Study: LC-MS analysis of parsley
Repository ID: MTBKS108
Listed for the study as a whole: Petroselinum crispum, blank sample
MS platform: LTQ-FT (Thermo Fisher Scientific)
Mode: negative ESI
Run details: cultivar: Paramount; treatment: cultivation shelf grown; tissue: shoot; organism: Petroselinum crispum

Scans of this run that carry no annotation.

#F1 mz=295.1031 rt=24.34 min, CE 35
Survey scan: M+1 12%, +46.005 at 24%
> 60 % at m/z 249.0801.
25–60 % at m/z 251.0283.
5–25 % at m/z 115.0774	133.0698.
≤ 5 % at m/z 237.0729.

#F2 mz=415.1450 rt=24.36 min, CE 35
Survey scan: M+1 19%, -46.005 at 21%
> 60 % at m/z 369.2255.

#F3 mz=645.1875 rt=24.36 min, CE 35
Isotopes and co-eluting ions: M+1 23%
> 60 % at m/z 585.2256.
25–60 % at m/z 513.2136	567.3268.
5–25 % at m/z 381.1876	453.1445	603.3058.

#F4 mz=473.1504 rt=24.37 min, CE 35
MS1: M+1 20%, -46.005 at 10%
> 60 % at m/z 427.1093.
25–60 % at m/z 265.0054	340.3961	389.2870	455.1955.
5–25 % at m/z 132.9929	339.2198	341.1213	342.1683	397.1301	409.2412	429.1763.

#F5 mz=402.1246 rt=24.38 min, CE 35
> 60 % at m/z 355.9666	383.3986	384.4362.
25–60 % at m/z 318.2223	358.1012.
5–25 % at m/z 161.1827	202.1977	237.0999	240.2248	251.7996	265.9525	270.1895	273.2452	281.2131	285.3174	306.2864	314.1531	315.2026	331.3350	366.3153	392.3221.
≤ 5 % at m/z 244.8248.

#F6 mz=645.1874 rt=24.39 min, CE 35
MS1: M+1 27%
> 60 % at m/z 585.2595.
25–60 % at m/z 513.2554	567.2736.
5–25 % at m/z 453.2542	603.3221.
≤ 5 % at m/z 435.2212.

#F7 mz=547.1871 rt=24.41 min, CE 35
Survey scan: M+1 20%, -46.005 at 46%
> 60 % at m/z 501.2535.
5–25 % at m/z 275.2563	319.1778	360.1396	397.2044	431.3102	457.1499	503.0673	529.3183.
≤ 5 % at m/z 230.9371	384.3412.

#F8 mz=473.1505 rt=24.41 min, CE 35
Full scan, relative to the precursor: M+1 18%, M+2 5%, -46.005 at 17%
> 60 % at m/z 427.0192.
25–60 % at m/z 389.1613	455.1245.
5–25 % at m/z 132.9958	265.0286	295.2697	299.1559	341.1312	342.1391	357.0367	387.3042	408.9742	428.4004	429.4097.
≤ 5 % at m/z 339.2431	381.1310	441.2030	463.7539.

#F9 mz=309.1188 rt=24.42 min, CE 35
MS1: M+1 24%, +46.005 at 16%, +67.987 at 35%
> 60 % at m/z 147.0882.
25–60 % at m/z 263.1479.
5–25 % at m/z 101.0086	112.8704	119.0144	129.0056	142.9202	160.9639	178.9523	188.9856	291.2060.

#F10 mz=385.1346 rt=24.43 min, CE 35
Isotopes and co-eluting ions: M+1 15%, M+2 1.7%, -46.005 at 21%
> 60 % at m/z 339.1467.

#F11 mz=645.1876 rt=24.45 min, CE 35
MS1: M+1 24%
> 60 % at m/z 585.1995.
25–60 % at m/z 513.2573	567.2200.
5–25 % at m/z 453.2415	603.3138.

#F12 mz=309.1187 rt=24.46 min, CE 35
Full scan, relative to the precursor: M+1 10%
> 60 % at m/z 147.0452.
25–60 % at m/z 128.9980.
5–25 % at m/z 101.0091	112.8674	118.9842	142.9692	160.9755	263.1462	291.1592.
≤ 5 % at m/z 200.9593.

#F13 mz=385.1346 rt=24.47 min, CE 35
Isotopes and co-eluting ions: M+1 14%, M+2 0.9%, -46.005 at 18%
> 60 % at m/z 339.1625.

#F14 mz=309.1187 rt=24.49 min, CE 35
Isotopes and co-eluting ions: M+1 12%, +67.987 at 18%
> 60 % at m/z 147.0374.
25–60 % at m/z 129.0186	263.1660.
5–25 % at m/z 100.9905	112.9810	118.9048.
≤ 5 % at m/z 142.9516	160.9388.

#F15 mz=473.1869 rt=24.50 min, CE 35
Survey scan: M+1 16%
> 60 % at m/z 427.1910.
25–60 % at m/z 133.0744	389.1776	455.2770.
5–25 % at m/z 264.8976	303.0528	311.1639	340.2033	341.2888	360.0046	381.1462	384.1429	409.1696	424.7469	428.9673	442.7343	455.9045	464.3869.
≤ 5 % at m/z 297.7309	409.9598.

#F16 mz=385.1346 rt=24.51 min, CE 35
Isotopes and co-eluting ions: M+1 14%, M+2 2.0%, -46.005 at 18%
> 60 % at m/z 339.1658.

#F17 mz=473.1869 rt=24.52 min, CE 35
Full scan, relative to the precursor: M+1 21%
> 60 % at m/z 389.1301	427.2879.
25–60 % at m/z 132.9484	341.2658	455.2789.
5–25 % at m/z 193.0022	214.9502	265.0676	311.0360	322.1672	342.1911	385.2057	397.1533	409.4288	453.3711.
≤ 5 % at m/z 243.1143	301.1326	310.2183	394.3982.

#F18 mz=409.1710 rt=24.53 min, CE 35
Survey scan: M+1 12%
> 60 % at m/z 363.2062.

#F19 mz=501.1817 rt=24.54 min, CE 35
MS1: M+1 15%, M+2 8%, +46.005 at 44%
> 60 % at m/z 339.1064	455.1080.
25–60 % at m/z 161.0509	383.1093	417.1415	457.2782.
5–25 % at m/z 227.9583	248.9758	274.2032	319.1981	335.0171	343.1920	367.1751	369.3566	392.4500	408.9149	423.2567	424.8701	440.5210	466.2083	480.0146	482.9279.

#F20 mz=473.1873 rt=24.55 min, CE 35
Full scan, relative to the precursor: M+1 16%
> 60 % at m/z 427.3622.
25–60 % at m/z 133.0233	454.9359.
5–25 % at m/z 179.1310	228.0969	242.1523	265.0684	306.0630	338.7733	341.2158	362.1905	383.3399	389.2080	405.0141	410.9850	428.9218.
≤ 5 % at m/z 275.0558	342.3126.

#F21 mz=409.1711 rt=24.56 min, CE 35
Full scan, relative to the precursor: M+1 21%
> 60 % at m/z 363.2551.
≤ 5 % at m/z 365.1572.

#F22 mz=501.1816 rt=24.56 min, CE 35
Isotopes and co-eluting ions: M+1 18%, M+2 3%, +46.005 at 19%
> 60 % at m/z 339.2833	369.2855	455.2442.
25–60 % at m/z 206.8137	320.2959	329.0277	457.1531	465.1251	483.1037	492.3833.
5–25 % at m/z 160.8558	224.0841	342.3117	348.0883	357.3324	383.0587	391.1873	395.3531	429.2322	439.3068	471.4146	484.1192.

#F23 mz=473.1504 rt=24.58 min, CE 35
> 60 % at m/z 427.2411.
5–25 % at m/z 133.0485	154.1548	265.1487	311.0806	337.0381	339.1840	340.1120	367.1982	381.1665	389.2248	399.2837	401.4597	436.4360	455.0277.
≤ 5 % at m/z 304.1971	384.4353	429.1627	454.0868.

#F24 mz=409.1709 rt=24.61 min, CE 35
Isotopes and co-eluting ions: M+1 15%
> 60 % at m/z 363.1429.
5–25 % at m/z 365.1263.

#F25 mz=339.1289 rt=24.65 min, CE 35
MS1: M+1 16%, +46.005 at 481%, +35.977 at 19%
> 60 % at m/z 207.0647.
5–25 % at m/z 161.0424	293.1328.

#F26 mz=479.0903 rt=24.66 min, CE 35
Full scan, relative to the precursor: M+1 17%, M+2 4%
> 60 % at m/z 369.2271	413.2745	435.1549.
5–25 % at m/z 197.0902	284.0998	350.0894	357.3179	395.1285	401.2348	417.0189	461.2551.
≤ 5 % at m/z 231.0315	344.2038	445.2711.

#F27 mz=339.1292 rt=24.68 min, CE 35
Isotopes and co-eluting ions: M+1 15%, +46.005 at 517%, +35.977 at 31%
> 60 % at m/z 207.1390.
5–25 % at m/z 161.0505.

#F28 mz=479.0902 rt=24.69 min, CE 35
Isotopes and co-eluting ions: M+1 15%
> 60 % at m/z 369.2577	413.2618	435.1476.
25–60 % at m/z 357.1894	401.1502.
5–25 % at m/z 196.9880	230.9937	284.0329	325.2327	350.1912	395.2213	417.0868	445.1875	461.0707.
≤ 5 % at m/z 263.0088	323.2191.

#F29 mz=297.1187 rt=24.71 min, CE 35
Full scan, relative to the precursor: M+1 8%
> 60 % at m/z 251.0963.

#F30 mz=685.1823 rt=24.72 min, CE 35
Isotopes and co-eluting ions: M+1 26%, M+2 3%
> 60 % at m/z 667.1760.
5–25 % at m/z 521.2690	539.1263	581.2950.
≤ 5 % at m/z 303.1703	345.0666.

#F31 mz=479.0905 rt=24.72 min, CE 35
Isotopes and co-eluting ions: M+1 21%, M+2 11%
> 60 % at m/z 413.2986	435.1819.
25–60 % at m/z 369.3031.
5–25 % at m/z 197.1271	263.0819	284.1303	323.3283	350.0901	351.1744	357.2412	395.1895	401.1329	417.1314	461.0689.
≤ 5 % at m/z 231.1261	325.2996	445.2763.

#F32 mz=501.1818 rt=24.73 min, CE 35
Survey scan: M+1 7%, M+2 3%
> 60 % at m/z 455.2842.
25–60 % at m/z 329.2109	369.2117	423.2296.
5–25 % at m/z 146.1583	161.0542	218.9612	257.0001	277.0182	293.0044	325.0445	339.4190	372.1769	383.3723	408.9225	429.4381	437.2935	457.1422	471.2567	481.4307	483.4990	484.1213.

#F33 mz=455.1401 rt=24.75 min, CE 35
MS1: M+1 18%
> 60 % at m/z 339.1790.
5–25 % at m/z 409.2311.

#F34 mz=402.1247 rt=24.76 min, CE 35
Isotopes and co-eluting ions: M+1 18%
> 60 % at m/z 323.7455	365.2633.

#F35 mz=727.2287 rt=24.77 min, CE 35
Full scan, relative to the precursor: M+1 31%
> 60 % at m/z 387.0827.

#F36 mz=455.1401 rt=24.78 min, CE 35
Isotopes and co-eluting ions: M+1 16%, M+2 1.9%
> 60 % at m/z 339.1749.
5–25 % at m/z 409.1534.

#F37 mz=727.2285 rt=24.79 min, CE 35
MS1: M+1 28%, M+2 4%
> 60 % at m/z 387.0995.

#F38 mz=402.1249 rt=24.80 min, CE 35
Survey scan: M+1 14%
> 60 % at m/z 315.2477	366.1176	384.2094.
25–60 % at m/z 383.1537.
5–25 % at m/z 136.9065	358.1787.

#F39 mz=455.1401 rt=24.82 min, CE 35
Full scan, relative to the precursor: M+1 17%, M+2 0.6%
> 60 % at m/z 339.2003.

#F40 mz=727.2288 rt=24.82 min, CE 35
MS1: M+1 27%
> 60 % at m/z 387.0833.

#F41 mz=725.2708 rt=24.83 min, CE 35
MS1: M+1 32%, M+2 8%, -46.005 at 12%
> 60 % at m/z 704.3775	705.3863.
5–25 % at m/z 384.4385	385.3605.
≤ 5 % at m/z 503.0139.

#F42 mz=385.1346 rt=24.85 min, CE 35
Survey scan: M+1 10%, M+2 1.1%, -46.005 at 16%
> 60 % at m/z 340.1504.

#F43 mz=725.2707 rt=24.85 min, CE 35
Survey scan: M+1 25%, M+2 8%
> 60 % at m/z 705.4017.
25–60 % at m/z 704.5560.
5–25 % at m/z 272.1186	446.3367	706.0421.
≤ 5 % at m/z 413.6818	420.2537	651.6240.

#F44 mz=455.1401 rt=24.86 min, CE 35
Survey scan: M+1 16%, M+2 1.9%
> 60 % at m/z 340.2629.
25–60 % at m/z 339.2122.
5–25 % at m/z 410.4814	437.4647	438.5229.
≤ 5 % at m/z 292.2380	321.9998.

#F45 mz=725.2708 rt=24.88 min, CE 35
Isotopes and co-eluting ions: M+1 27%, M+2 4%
> 60 % at m/z 704.8796	705.5793.
5–25 % at m/z 383.3576	385.1050	404.1792	517.3746	524.9521	619.1318	707.1857.
≤ 5 % at m/z 679.1819.

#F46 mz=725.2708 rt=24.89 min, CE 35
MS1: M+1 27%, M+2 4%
> 60 % at m/z 706.4284.
25–60 % at m/z 306.0177	385.1106	420.0674	453.0007	594.2866	599.0911	705.4189.
5–25 % at m/z 383.3551	386.3035	461.2010	476.5351	516.8976	518.0698	547.8962	682.3770	708.4773.

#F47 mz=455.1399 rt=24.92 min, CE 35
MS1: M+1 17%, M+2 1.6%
> 60 % at m/z 340.2142.
25–60 % at m/z 339.2397.
5–25 % at m/z 384.2477.

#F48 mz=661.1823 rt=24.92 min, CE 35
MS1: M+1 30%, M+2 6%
> 60 % at m/z 471.2383	629.2749.
25–60 % at m/z 585.2505.
5–25 % at m/z 453.2645	513.2724	567.2289	601.3362	619.3493	643.3933.
≤ 5 % at m/z 495.2325.

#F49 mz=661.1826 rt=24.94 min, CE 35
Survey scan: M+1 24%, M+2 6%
> 60 % at m/z 471.2192	629.2576.
25–60 % at m/z 585.2468	643.2019.
5–25 % at m/z 453.1906	495.2670	513.2136	567.3353	601.3355	619.2624.
≤ 5 % at m/z 411.3089.

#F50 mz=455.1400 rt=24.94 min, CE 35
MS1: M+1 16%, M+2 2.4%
> 60 % at m/z 340.2978.
25–60 % at m/z 339.1702.
≤ 5 % at m/z 383.1809.

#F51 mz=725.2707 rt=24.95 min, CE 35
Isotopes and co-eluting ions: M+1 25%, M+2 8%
> 60 % at m/z 705.1604	706.3133.
5–25 % at m/z 289.0341	323.2121	385.2283	386.1281	387.3233	485.3898	539.0520	543.2064	553.6135	594.2620	595.3088	682.0764	707.3353.
≤ 5 % at m/z 306.2572.

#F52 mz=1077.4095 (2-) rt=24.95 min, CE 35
> 60 % at m/z 589.2798.
25–60 % at m/z 674.8942	958.2386.

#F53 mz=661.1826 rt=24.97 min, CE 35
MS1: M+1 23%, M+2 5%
> 60 % at m/z 471.2349	629.2458.
25–60 % at m/z 585.2569.
5–25 % at m/z 453.1765	495.2208	513.2172	567.1805	601.3478	619.3179	643.2891.
≤ 5 % at m/z 411.2775	611.3488.

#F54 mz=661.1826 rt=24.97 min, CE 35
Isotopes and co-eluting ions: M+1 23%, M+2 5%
> 60 % at m/z 471.2209	629.2319.
25–60 % at m/z 472.3299	585.3016	630.3129.
5–25 % at m/z 453.1413	495.2075	513.2341	514.3394	567.2363	568.2675	586.2673	601.2180	602.3240	619.2786	620.3310	643.2600	644.2403.
≤ 5 % at m/z 411.3158.

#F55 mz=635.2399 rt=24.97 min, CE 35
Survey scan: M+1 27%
> 60 % at m/z 295.1896.
≤ 5 % at m/z 459.2446.

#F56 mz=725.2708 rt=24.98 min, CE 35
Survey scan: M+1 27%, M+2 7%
> 60 % at m/z 518.0414	525.4603	636.4391	706.2386.
25–60 % at m/z 255.8561	421.2788	439.1335	576.5742	590.0490	594.2179	705.4321.
5–25 % at m/z 404.0333	597.4395	681.2971	708.5400.

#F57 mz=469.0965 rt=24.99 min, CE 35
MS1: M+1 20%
> 60 % at m/z 385.1360	422.9996.
25–60 % at m/z 339.0751.
5–25 % at m/z 353.1063	381.4687	425.3970	451.3219.
≤ 5 % at m/z 160.8779	301.2488.

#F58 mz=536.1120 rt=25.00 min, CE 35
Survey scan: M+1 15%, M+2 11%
> 60 % at m/z 470.2185	518.1870.
25–60 % at m/z 341.2330	373.2076	452.2235	484.2380	502.2657.
5–25 % at m/z 254.0483	272.2161	320.0228	323.2075	383.3206	407.3253	417.2370	426.1514	435.2673	440.1652	461.2526.
≤ 5 % at m/z 355.2060	389.1242	395.2293	500.1864.

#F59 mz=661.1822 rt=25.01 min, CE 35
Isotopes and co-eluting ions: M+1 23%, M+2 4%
> 60 % at m/z 471.2251	629.2795	630.2575.
25–60 % at m/z 472.3243	585.2602	643.3026.
5–25 % at m/z 453.2352	513.2005	514.3418	567.2563	568.3609	586.2632	601.2963	602.2349	619.2629	620.3937	644.2657.
≤ 5 % at m/z 411.3572	435.2924	454.2260	495.1846	496.2097.

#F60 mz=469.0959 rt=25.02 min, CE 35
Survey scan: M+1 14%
> 60 % at m/z 385.1384	423.0869.
25–60 % at m/z 339.2383.
5–25 % at m/z 178.9678	304.7129	337.2199	353.1055	381.0164	397.1728	407.6602	433.3008	450.0807	451.2613.
≤ 5 % at m/z 323.2405	408.9279.

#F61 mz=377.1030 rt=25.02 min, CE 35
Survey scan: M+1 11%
> 60 % at m/z 339.2080.
5–25 % at m/z 341.1972.

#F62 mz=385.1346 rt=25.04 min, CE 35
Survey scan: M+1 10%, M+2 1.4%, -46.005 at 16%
> 60 % at m/z 339.1565.

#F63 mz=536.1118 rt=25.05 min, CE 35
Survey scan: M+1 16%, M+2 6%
> 60 % at m/z 470.2198	518.1549.
25–60 % at m/z 373.2386	407.0654	452.2496	502.2748.
5–25 % at m/z 196.9428	254.1011	323.1114	341.1536	383.2570	395.2044	426.2074	433.1310	435.2574	440.1985	461.2138	484.2346	500.2851.
≤ 5 % at m/z 272.1988	434.1370	458.2843.
